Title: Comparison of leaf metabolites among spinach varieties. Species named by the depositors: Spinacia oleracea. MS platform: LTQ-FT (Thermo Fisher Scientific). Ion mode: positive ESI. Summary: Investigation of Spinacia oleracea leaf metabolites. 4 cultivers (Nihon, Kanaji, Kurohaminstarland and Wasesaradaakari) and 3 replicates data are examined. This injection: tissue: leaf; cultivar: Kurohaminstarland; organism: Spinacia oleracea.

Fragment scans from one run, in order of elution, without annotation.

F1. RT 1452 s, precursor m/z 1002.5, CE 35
433.4 1000
984.5 630

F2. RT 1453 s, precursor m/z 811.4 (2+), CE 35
736.8 1000
680.3 419
737.6 229
788.5 211
1165.5 172
723.0 136
666.2 110
681.0 94
1222.5 85
1164.6 83
793.7 71
1166.5 58
1066.4 55
666.9 50
1065.4 45
727.7 40
728.4 37
802.1 35
1221.5 34
995.6 28
1223.6 27
308.1 26
794.4 21

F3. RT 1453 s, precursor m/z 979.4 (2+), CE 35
1393.5 1000
1142.4 798
859.5 344
760.5 331
866.4 324
1042.2 322
1029.3 293
1224.8 279
651.3 217
803.1 122
798.7 107
890.3 92
338.9 84
1253.6 82
365.3 65

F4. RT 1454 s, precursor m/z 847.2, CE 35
347.2 1000
801.5 146
338.9 139
824.5 126
389.2 121
772.6 112
508.2 84
371.3 83
321.0 59
316.1 58
716.4 55
764.7 36
683.6 33
829.0 31
830.8 31
287.2 28
473.2 27
673.2 24
377.4 23
785.3 21
500.9 21

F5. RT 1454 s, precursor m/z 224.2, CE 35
178.1 1000
183.2 516
207.1 457
208.1 409
206.2 314
165.3 225
200.8 117
180.2 106
203.1 98
168.1 91
210.1 87
214.6 87
182.5 76
189.0 71
141.4 71
128.3 70
195.5 63
142.3 62
136.9 60
216.0 58
151.5 51
178.9 51
121.2 49
188.0 45
160.1 40
193.8 39
196.2 36
161.2 36

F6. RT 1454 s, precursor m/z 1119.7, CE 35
889.4 1000
939.4 413
943.2 274
859.4 154
1083.2 132
601.5 65

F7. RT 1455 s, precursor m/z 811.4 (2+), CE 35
736.8 1000
680.3 629
788.5 226
1165.5 200
666.2 181
737.5 164
722.7 103
1164.5 90
1222.5 80
794.0 68
1066.5 63
723.5 63
1166.5 55
667.0 40
793.2 35
728.4 35
1065.6 34
1221.6 34
995.4 30
994.4 29
801.9 28
727.7 26
681.4 26
1223.6 25
1167.5 21
439.2 21

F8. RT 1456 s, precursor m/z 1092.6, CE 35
831.8 1000
1048.9 159
877.5 148
503.6 145
1003.3 135
1059.7 101
599.2 40
664.7 36
564.2 35

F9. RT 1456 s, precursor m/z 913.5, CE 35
838.6 1000
791.1 653
869.3 591
665.3 349
751.5 308
536.7 263
900.9 258
881.2 238
807.1 223
851.0 158
719.4 141
853.4 137
704.5 95
643.2 70
889.7 66

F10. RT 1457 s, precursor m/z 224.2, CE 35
207.1 1000
183.1 672
208.0 605
178.1 498
165.2 192
206.0 150
193.2 113
153.5 98
197.0 83
182.0 81
214.9 63
200.9 62
196.3 62
93.3 43
180.2 41
188.1 36
203.4 36
121.1 35
142.1 33
125.4 31
122.1 29
70.4 29
110.3 27
139.4 27
161.2 23
140.0 23

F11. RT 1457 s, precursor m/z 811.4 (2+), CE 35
736.6 1000
680.5 459
737.4 203
679.8 199
1165.5 165
1164.6 129
788.6 126
723.0 124
666.1 112
788.0 86
1222.6 75
793.8 73
1221.6 63
1065.5 62
1066.5 56
793.1 47
722.3 39
1166.5 37
802.1 35
727.7 34
994.4 32
995.4 27
666.9 25
671.5 24
728.5 22
538.2 21
308.2 21

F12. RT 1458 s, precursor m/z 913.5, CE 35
894.4 1000
862.4 947
670.6 585
772.0 577
734.2 498
781.6 327
873.7 308
876.0 302
833.3 290
787.0 249
740.0 228
687.4 214
555.2 174
837.1 171
725.2 171
739.2 162
673.3 160
746.3 114
341.0 92
675.1 43
820.4 28

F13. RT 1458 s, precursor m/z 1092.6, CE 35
1068.9 1000
331.9 615
811.1 580
1056.6 216
933.2 212
945.1 193
570.2 170
885.6 134

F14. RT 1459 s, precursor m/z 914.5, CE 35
880.1 1000
900.0 438
888.1 384
851.7 258
835.5 188
882.4 168
895.9 160
848.8 151
824.2 147
690.8 112
836.5 107
685.5 73
877.0 71
738.2 51
611.5 35
787.2 31

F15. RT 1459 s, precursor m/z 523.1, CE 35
347.1 1000

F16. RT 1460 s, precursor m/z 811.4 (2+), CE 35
736.7 1000
680.2 544
737.5 316
788.5 213
1165.5 188
666.2 152
723.0 151
793.5 110
681.0 110
1222.5 97
1164.5 81
1066.5 74
1223.5 54
1065.5 45
667.1 42
1166.5 36
728.7 34
727.7 34
994.5 33
308.2 28
1221.5 28
995.5 28
1137.6 24
1067.5 22
794.3 21

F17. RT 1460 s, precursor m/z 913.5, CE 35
894.3 1000
835.8 952
554.9 702
793.6 564
732.8 521
861.7 467
692.3 396
704.2 333
681.3 273
874.9 211
601.2 200
857.7 176
687.2 175
765.3 174
454.3 172
863.5 159
751.0 144
481.3 134
282.0 116
603.3 78
524.7 73
867.0 68
719.2 54

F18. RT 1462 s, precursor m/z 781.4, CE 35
627.3 1000
693.4 571
628.1 338
731.8 288
501.1 175
707.8 158
617.9 156
765.4 141
732.8 130
716.8 117
763.1 107
503.1 104
651.5 93
467.2 88
702.2 83
735.5 74
605.4 72
753.2 67
348.3 60
618.8 60
481.0 56
588.9 54
698.4 50
705.8 50
534.2 49
308.4 49
722.4 30
657.4 29

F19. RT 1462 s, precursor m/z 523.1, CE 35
347.1 1000

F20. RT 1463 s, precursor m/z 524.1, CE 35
348.1 1000
347.1 405

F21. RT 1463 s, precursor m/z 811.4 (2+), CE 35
737.0 1000
680.2 509
788.4 247
666.2 165
736.3 162
681.0 147
1165.6 145
722.7 112
1164.7 109
793.6 101
1066.5 94
1222.6 78
728.1 70
737.9 65
1166.7 57
723.5 53
671.6 43
994.8 37
1221.7 32
801.9 29
308.2 28
995.6 26
1223.6 25
1065.3 25

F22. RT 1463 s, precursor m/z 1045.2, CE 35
869.2 1000
868.2 355
800.6 327
813.2 236

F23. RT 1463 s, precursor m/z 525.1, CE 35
349.1 1000
348.1 605
347.1 569

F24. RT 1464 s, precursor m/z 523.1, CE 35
347.1 1000

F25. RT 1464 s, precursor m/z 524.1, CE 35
347.1 1000
348.1 969

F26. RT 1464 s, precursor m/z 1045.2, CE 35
1013.2 1000
869.2 197
1016.7 84

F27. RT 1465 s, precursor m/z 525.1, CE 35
349.1 1000
348.1 516
347.1 445

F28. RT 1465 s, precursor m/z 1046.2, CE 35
824.3 1000
994.0 689
914.0 361
993.2 321

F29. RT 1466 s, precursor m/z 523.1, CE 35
347.1 1000

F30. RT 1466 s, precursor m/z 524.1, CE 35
348.1 1000
347.2 576

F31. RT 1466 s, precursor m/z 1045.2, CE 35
797.1 1000
1018.2 886
1019.7 253

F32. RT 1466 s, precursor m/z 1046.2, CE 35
1028.1 1000
486.4 383

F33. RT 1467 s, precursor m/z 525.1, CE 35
348.1 1000
349.1 863
347.2 635

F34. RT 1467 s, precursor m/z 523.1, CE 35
347.1 1000

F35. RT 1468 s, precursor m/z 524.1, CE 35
348.1 1000
347.2 510

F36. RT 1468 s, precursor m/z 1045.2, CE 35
581.5 1000

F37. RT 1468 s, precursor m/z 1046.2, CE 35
711.9 1000
1028.3 796

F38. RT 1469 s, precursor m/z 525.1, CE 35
349.1 1000
348.2 568
347.1 496

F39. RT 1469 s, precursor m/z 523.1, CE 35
347.1 1000

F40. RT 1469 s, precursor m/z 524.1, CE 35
348.1 1000
347.1 895

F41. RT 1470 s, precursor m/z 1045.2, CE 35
986.6 1000
977.0 182
700.6 76

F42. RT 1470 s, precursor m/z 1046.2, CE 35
700.3 1000
825.8 443

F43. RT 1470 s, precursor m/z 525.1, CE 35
348.1 1000
349.1 811
347.1 611

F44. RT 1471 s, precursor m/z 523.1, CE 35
347.1 1000

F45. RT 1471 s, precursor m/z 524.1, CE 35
348.1 1000
347.1 483

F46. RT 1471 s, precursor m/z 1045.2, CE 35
393.3 1000
965.1 654
686.2 386
527.3 200

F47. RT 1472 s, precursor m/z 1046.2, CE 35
319.2 1000
870.4 701
582.7 688

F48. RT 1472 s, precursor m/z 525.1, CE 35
349.1 1000
348.1 857
347.1 607

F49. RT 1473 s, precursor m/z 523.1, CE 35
347.1 1000

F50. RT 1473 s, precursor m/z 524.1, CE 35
348.1 1000
347.1 379

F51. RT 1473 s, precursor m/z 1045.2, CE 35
767.6 1000
1029.2 331
507.2 295
